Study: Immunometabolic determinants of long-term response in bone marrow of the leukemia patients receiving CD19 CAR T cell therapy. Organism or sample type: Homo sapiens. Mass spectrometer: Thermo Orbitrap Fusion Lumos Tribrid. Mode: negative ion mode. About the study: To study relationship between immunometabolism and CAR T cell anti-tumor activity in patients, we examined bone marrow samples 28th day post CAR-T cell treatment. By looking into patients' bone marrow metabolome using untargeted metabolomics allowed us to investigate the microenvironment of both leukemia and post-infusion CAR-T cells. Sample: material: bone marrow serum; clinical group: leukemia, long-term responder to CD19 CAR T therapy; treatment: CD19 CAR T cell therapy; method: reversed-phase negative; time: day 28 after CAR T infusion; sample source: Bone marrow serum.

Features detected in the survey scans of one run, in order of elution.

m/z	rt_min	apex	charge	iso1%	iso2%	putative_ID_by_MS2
112.9895	1.73	1.4e6	-	-	-
197.8080	1.77	4.6e6	1	2	50
195.8110	1.77	3.6e6	1	3	-
121.0443	1.80	1.2e8	1	5	1
265.0780	1.80	1.1e7	1	9	2
296.0077	1.80	5.3e6	-	-	-
281.8860	1.80	5.1e6	1	5	93
305.0235	1.80	4.4e6	1	12	6
245.9093	1.80	3.0e6	1	3	64
327.0055	1.80	2.1e6	1	12	7
285.8801	1.80	1.5e6	1	4	9
220.9696	1.80	1.4e6	1	8	5
287.0601	1.80	1.4e6	1	8	-
228.9771	1.81	2.7e6	1	4	7
120.0385	1.81	2.2e6	-	-	-
240.9939	1.81	1.9e6	1	4	5
121.0444	1.83	5.9e7	-	-	-
117.0193	1.83	2.2e6	1	7	-
284.0254	1.88	1.7e6	1	8	6
116.9285	2.08	3.7e6	-	-	-
284.0254	2.08	3.5e6	1	10	7
197.8081	2.18	1.3e6	1	2	45
267.0735	2.27	3.6e6	1	12	1
116.9285	2.36	2.8e6	-	-	-
116.9285	2.47	2.8e6	-	-	-
210.9727	2.61	1.6e6	-	-	-
112.9857	2.67	2.4e6	-	-	-
115.0401	4.04	1.3e6	1	7	-
165.0751	4.19	1.5e6	1	7	-
164.0718	4.19	1.3e6	-	-	-
319.0132	4.20	3.1e6	1	12	6
318.0102	4.20	2.5e6	-	-	-
172.9373	4.65	1.4e6	-	-	-
198.9364	5.01	1.0e7	-	-	-
170.9416	5.01	1.8e6	-	-	-
117.0557	5.72	1.4e7	1	6	1	C5H9O3-
224.9885	5.72	1.3e6	-	-	-
195.0524	5.74	3.4e6	1	8	-	C7H7N4O3-
942.3437	5.76	1.7e7	1	45	14
964.3259	5.76	1.6e6	1	47	16
203.0824	5.76	2.6e7	1	12	-
470.6686	5.76	2.0e7	2	44	-
429.1544	5.76	5.9e6	1	24	-	C22H22N4NaO4-
357.0206	5.76	4.4e6	1	17	7
271.0698	5.76	4.2e6	1	14	-	C12H12N2NaO4-
481.6595	5.76	4.0e6	2	41	-
515.1051	5.76	3.1e6	1	31	6
501.6325	5.76	2.6e6	2	51	-
407.1726	5.76	2.6e6	1	24	-	C22H23N4O4-
673.1900	5.76	2.1e6	1	46	-
194.0458	5.76	1.6e6	-	-	-
179.0575	5.87	6.2e6	1	7	-
181.0507	5.87	1.9e6	1	10	-
188.9864	5.90	8.1e6	1	7	5	C6H5O5S-
259.1299	6.02	1.2e6	1	13	-	gamma-Glutamylleucine, C11H20N2O5 [M-H]-
112.9857	6.10	3.2e6	-	-	-
112.9857	6.14	3.5e6	-	-	-
172.9914	6.33	5.2e6	1	7	5
197.0432	6.38	1.4e6	1	8	-
178.0510	6.38	1.3e6	1	9	-
129.0557	6.39	2.0e7	1	7	1	C6H9O3-
282.9938	6.39	1.2e6	1	9	6
731.3175	6.40	2.2e6	2	72	-
263.1037	6.43	1.2e7	1	14	1	Phenylacetylglutamine, C13H16N2O4 [M-H]-
771.3004	6.54	2.1e6	2	75	-
258.9918	6.57	1.4e6	1	10	-	C9H7O7S-
544.2033	6.60	7.9e6	2	53	-
1089.4136	6.60	3.6e6	1	51	16
129.0557	6.61	3.1e7	1	7	1	C6H9O3-
197.0432	6.61	1.9e6	1	9	-
282.9938	6.61	1.3e6	1	9	6
281.1006	6.61	1.2e6	1	14	-
203.0019	6.62	1.5e6	1	7	-
212.0022	6.65	2.4e7	1	9	4	C8H6NO4S-
311.1403	6.67	3.1e6	1	17	-	C18H19N2O3-
241.0847	6.68	2.5e6	1	9	-	C8H18O6P-
245.0125	6.71	1.5e6	1	10	-	3-(3-Hydroxyphenyl)propionic acid sulfate, C9H10O6S [M-H]-
653.2672	6.74	3.3e6	2	64	-
131.0714	6.74	1.4e6	1	7	-
112.9856	6.80	4.0e6	-	-	-	C2F3O2-
495.2237	6.85	3.2e6	1	30	5	C25H35O10-
173.0820	6.85	1.6e6	1	9	-
165.0557	6.93	4.3e6	1	12	-
679.7799	6.99	1.7e6	2	62	-
661.2539	7.04	9.9e6	2	71	-
255.0874	7.04	6.9e6	1	13	-	C12H15O6-
204.0665	7.08	2.9e6	1	12	-
171.0663	7.08	1.5e6	1	9	-
351.1109	7.09	3.0e6	2	39	-
696.7723	7.10	3.5e6	-	-	-
697.2643	7.15	7.9e6	2	74	-
429.1591	7.16	2.4e6	1	24	3
485.1666	7.16	1.2e6	1	23	-	C22H29O12-
203.0020	7.19	1.3e6	1	8	-	C7H7O5S-
628.7282	7.22	1.2e7	2	69	-
235.9261	7.22	3.6e6	-	-	-
644.1938	7.22	3.0e6	2	91	-
639.7195	7.22	2.4e6	2	70	-
617.7380	7.22	1.2e8	2	66	-
1236.4808	7.22	1.9e7	1	67	26
648.7017	7.22	4.1e6	2	69	-
1258.4627	7.22	1.7e6	1	70	20
636.7118	7.22	1.7e6	2	60	-
174.9561	7.25	2.0e6	-	-	-
187.0976	7.29	4.6e6	1	10	-	C9H15O4-
187.0070	7.36	1.2e8	1	8	4	C7H7O4S-
107.0502	7.36	1.9e6	1	8	-	C7H7O-
397.0035	7.37	2.5e6	1	15	7	C14H14NaO8S2-
541.2655	7.40	6.5e6	1	30	6
203.0020	7.48	1.4e6	1	9	-	C7H7O5S-
539.2498	7.50	4.0e6	1	31	-	C27H39O11-
640.3345	7.55	1.7e6	1	32	-
385.1689	7.59	2.6e6	1	20	4
462.1773	7.59	2.2e6	1	24	-	C23H28NO9-
525.2705	7.62	1.8e6	1	32	-	C27H41O10-
541.2656	7.68	1.4e6	1	27	-
201.1132	7.70	2.3e6	1	10	-	C10H17O4-
407.2077	7.78	5.7e6	1	27	-	Hydrocortisone, C21H30O5 [M+HCOO]-
624.3394	7.78	5.6e6	1	36	8	C32H50NO11-
331.1916	7.78	1.4e6	1	20	-	C20H27O4-
527.2135	7.83	2.3e6	1	29	-	C25H35O12-
583.2563	7.84	1.6e7	1	36	8
605.2388	7.84	1.5e6	1	31	-
624.3394	7.87	3.1e6	1	35	8	C32H50NO11-
199.0071	7.93	2.7e6	1	8	4
583.3125	7.97	5.0e6	1	33	7	C30H47O11-
259.0010	7.97	1.4e6	1	7	-
228.9906	7.98	1.3e6	1	6	-
253.1082	8.00	2.3e6	1	13	-	C13H17O5-
387.1846	8.03	2.8e6	1	21	4	C19H31O6S-
775.6795	8.09	1.5e6	1	15	-
613.3598	8.18	2.5e6	1	36	-	C32H53O11-
242.1762	8.19	7.8e6	1	14	-
383.1533	8.22	4.9e6	1	24	4
567.3174	8.23	6.1e6	1	32	8
245.0489	8.26	2.1e6	1	12	-	C10H13O5S-
279.0071	8.26	1.9e6	1	8	-
624.3395	8.28	1.8e6	1	35	-	C32H50NO11-
511.2912	8.29	5.9e6	1	29	-	C27H43O9-
464.3019	8.30	5.1e6	1	26	-
448.3071	8.32	1.4e8	1	29	5
516.2942	8.32	7.0e6	1	29	5
897.6210	8.32	3.2e6	-	-	-	C52H85N2O10-
548.2322	8.32	2.8e6	1	35	-
593.2299	8.32	1.4e6	1	41	-
246.9811	8.35	4.3e6	1	5	-
239.0925	8.36	6.6e6	1	13	-	C12H15O5-
229.1445	8.38	2.3e6	-	-	-
627.3755	8.38	2.2e6	1	33	10	C33H55O11-
241.1445	8.40	1.5e6	-	-	-
264.9914	8.41	3.3e6	1	6	-
465.2496	8.45	2.1e6	1	26	-	C25H37O8-
296.9980	8.47	2.6e6	1	7	-
215.0512	8.49	1.2e6	-	-	-
581.2407	8.51	3.3e6	1	38	-
566.3464	8.53	4.3e6	-	-	-	LPC 18:1, C26H52NO7P [M+HCOO]-
278.9877	8.56	1.6e6	-	-	-
567.3497	8.57	1.3e6	-	-	-
207.1026	8.58	1.3e6	-	-	-
528.2637	8.60	1.5e7	1	30	5
550.2459	8.60	1.5e6	1	29	-	C26H41NNaO8S-
183.1390	8.61	2.5e6	-	-	-
556.3255	8.64	3.6e6	1	30	7
240.9906	8.64	3.0e6	-	-	-
608.3449	8.64	2.5e6	1	36	-
193.0870	8.64	1.3e6	-	-	-
540.3309	8.65	7.2e6	1	27	6
480.3097	8.65	2.1e6	1	29	-	C23H47NO7P-
291.0074	8.65	2.0e6	-	-	-
243.1602	8.68	2.0e6	-	-	-	C13H23O4-
256.9854	8.71	4.4e6	-	-	-
258.9812	8.72	1.6e6	-	-	-
391.2854	8.73	3.2e6	-	-	-
253.1445	8.73	2.1e6	-	-	-
209.1546	8.73	1.7e6	-	-	-
361.0103	8.73	1.3e6	-	-	-
305.0035	8.74	1.4e6	-	-	-
385.1689	8.75	1.3e6	1	25	-
356.9988	8.77	1.7e6	1	10	-
320.9980	8.78	1.5e6	-	-	-
300.9919	8.78	1.4e6	-	-	-
323.0136	8.81	2.0e6	-	-	-
391.2853	8.82	3.0e7	1	27	4
437.2911	8.82	2.4e7	1	27	5
783.5783	8.82	3.7e6	-	-	-	C48H79O8-
459.2732	8.82	3.5e6	1	28	-	C25H40NaO6-
448.3071	8.83	2.7e7	1	30	5
314.9887	8.83	2.2e6	-	-	-
516.2943	8.83	1.7e6	1	32	-
413.2006	8.84	7.2e6	1	23	4
337.0293	8.84	1.2e6	-	-	-
274.9759	8.86	2.7e6	-	-	-
379.0009	8.91	1.3e6	-	-	-
448.3071	8.93	1.5e7	1	28	-
498.2897	8.93	2.6e6	1	32	-
369.1740	8.94	4.4e6	1	19	5
293.1760	8.95	5.1e6	1	18	-
236.1054	8.95	1.5e6	-	-	-
221.1547	8.95	1.2e6	-	-	-
207.1390	8.96	5.0e6	1	15	-
